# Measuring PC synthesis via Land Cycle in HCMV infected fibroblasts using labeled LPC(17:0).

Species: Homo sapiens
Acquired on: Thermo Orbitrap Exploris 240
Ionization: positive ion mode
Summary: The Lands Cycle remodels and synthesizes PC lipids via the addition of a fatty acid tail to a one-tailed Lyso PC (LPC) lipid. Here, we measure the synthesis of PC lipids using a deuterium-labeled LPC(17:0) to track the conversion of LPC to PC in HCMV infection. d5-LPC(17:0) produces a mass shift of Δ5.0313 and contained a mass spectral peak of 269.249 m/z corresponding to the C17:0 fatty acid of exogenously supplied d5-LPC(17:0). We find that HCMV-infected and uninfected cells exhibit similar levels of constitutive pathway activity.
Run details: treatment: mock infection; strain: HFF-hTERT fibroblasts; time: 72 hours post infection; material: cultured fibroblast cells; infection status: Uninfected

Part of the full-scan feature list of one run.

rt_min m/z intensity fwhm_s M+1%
4.70 243.0638 4.3e4 12 -
4.72 232.0756 9.0e4 9 -
4.72 635.4109 7.9e4 24 -
4.72 379.2379 7.5e4 8 -
4.72 646.4073 5.4e4 22 -
4.73 414.3577 2.1e5 12 35
4.73 574.3501 6.6e4 12 -
4.73 314.3416 5.3e4 12 -
4.74 530.3239 1.6e5 13 31
4.74 552.3059 1.1e5 9 -
4.74 377.3050 9.7e4 11 -
4.74 303.2318 8.8e4 11 -
4.74 258.2701 7.0e4 10 -
4.74 554.2852 6.6e4 10 -
4.74 674.4385 6.3e4 13 -
4.74 636.4784 4.6e4 7 -
4.74 715.4911 4.4e4 7 -
4.76 550.3503 2.8e5 12 31
4.76 710.4595 9.0e4 12 -
4.76 498.4000 7.9e4 15 -
4.76 519.3272 6.7e4 7 -
4.76 574.2877 6.1e4 12 -
4.77 634.4074 2.1e5 20 -
4.77 636.4232 1.6e5 12 42
4.77 532.3032 9.0e4 12 -
4.77 576.2671 5.2e4 10 -
4.78 668.4733 1.2e5 12 -
4.78 285.2212 1.0e5 12 -
4.78 402.2082 4.5e4 9 -
4.80 599.4074 9.5e4 10 -
4.80 367.2842 8.4e4 9 -
4.80 489.1282 5.9e4 3 -
4.80 333.2998 5.1e4 23 -
4.80 906.2576 5.0e4 31 -
4.81 518.3239 1.9e5 11 -
4.81 355.2818 1.1e5 10 -
4.81 430.3890 1.0e5 12 -
4.81 562.2878 9.6e4 7 -
4.81 506.3240 7.8e4 7 -
4.81 339.2504 6.2e4 13 -
4.81 711.4631 4.3e4 10 -
4.83 667.4700 3.1e5 14 -
4.83 540.3059 1.6e5 10 -
4.83 490.2904 7.0e4 10 -
4.83 667.4367 5.0e4 15 -
4.84 628.4422 1.5e5 9 -
4.84 661.4912 1.1e5 10 -
4.84 674.5042 8.4e4 21 -
4.84 494.3240 8.3e4 12 -
4.84 281.2667 7.6e4 7 -
4.84 420.3318 7.3e4 9 -
4.84 558.3186 6.7e4 4 -
4.84 372.3471 5.0e4 48 -
4.85 468.3083 1.3e5 9 -
4.85 539.3742 1.3e5 12 -
4.85 399.3661 9.4e4 6 -
4.85 702.3991 8.3e4 19 -
4.85 299.2578 7.6e4 6 -
4.85 660.4229 7.5e4 15 -
4.85 760.5771 6.8e4 11 -
4.85 519.2609 6.8e4 16 -
4.85 574.3158 6.3e4 16 -
4.85 568.3628 4.8e4 9 -
4.87 613.4232 2.8e5 11 40
4.87 497.3756 2.8e5 10 -
4.87 666.4335 1.8e5 11 -
4.87 698.4595 1.7e5 10 39
4.87 553.3424 1.0e5 13 -
4.87 735.3134 1.0e5 12 -
4.87 548.3708 6.3e4 12 -
4.87 540.3867 5.9e4 7 -
4.87 490.3162 5.8e4 21 -
4.87 520.3628 5.6e4 12 -
4.87 605.3447 4.8e4 8 -
4.87 762.2166 4.7e4 25 -
4.87 538.3506 4.3e4 5 -
4.88 627.4386 4.2e5 9 -
4.88 280.2634 3.7e5 10 -
4.88 599.3388 2.6e5 10 29
4.88 498.3791 1.8e5 7 -
4.88 621.3206 1.3e5 10 34
4.88 655.4702 1.3e5 16 -
4.88 595.3271 1.2e5 11 47
4.88 516.3058 1.1e5 8 -
4.88 700.2519 7.4e4 10 -
4.88 440.3581 7.0e4 12 -
4.88 531.4072 5.7e4 12 -
4.88 410.3475 4.7e4 27 -
4.89 605.3556 3.1e5 10 37
4.89 622.4074 2.3e5 11 54
4.89 541.3832 1.8e5 12 -
4.89 672.5250 1.5e5 5 42
4.89 622.3458 1.3e5 9 -
4.89 673.3429 1.1e5 8 -
4.89 263.2368 1.1e5 12 -
4.89 536.3708 7.5e4 14 -
4.89 762.4562 6.8e4 11 -
4.89 639.4387 6.6e4 12 -
4.89 741.3296 5.4e4 9 -
4.89 678.4331 5.2e4 8 -
